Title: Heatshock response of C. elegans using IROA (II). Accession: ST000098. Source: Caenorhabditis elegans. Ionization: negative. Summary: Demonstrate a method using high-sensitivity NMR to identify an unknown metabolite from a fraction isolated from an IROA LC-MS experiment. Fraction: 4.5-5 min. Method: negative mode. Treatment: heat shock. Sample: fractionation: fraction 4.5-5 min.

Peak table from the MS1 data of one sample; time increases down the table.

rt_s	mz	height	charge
253	174.0224	2.3e5	-
253	343.0788	1.9e5	-
253	405.0898	7.9e4	-
253	74.0238	6.5e4	-
254	136.0513	6.0e5	-
254	146.9607	5.4e5	-
254	135.0481	3.4e5	-
254	235.9252	2.5e5	-
254	180.0423	1.0e5	-
254	326.9023	9.6e4	-
254	160.9756	8.8e4	-
254	109.0407	7.7e4	-
254	90.0190	4.9e4	-
254	112.0041	4.3e4	-
256	238.1181	6.3e5	-
256	449.0930	5.1e5	-
256	237.1147	4.6e5	-
256	247.1481	4.1e5	-
256	114.0558	3.8e5	-
256	246.1448	3.8e5	-
256	163.0898	3.4e5	-
256	159.0761	3.1e5	-
256	474.1660	2.7e5	-
256	159.0849	2.6e5	-
256	161.0915	1.9e5	-
256	119.0725	1.5e5	-
256	160.0883	1.4e5	-
256	303.0952	1.3e5	-
256	164.1016	1.2e5	-
256	144.9428	1.1e5	-
256	209.9261	1.0e5	-
256	226.0601	9.3e4	-
256	204.9560	8.0e4	-
256	118.0693	7.1e4	-
256	115.0621	6.9e4	-
256	166.1084	6.3e4	-
256	198.9356	5.8e4	-
256	162.0949	5.8e4	-
256	230.9550	5.5e4	-
256	144.0475	4.9e4	-
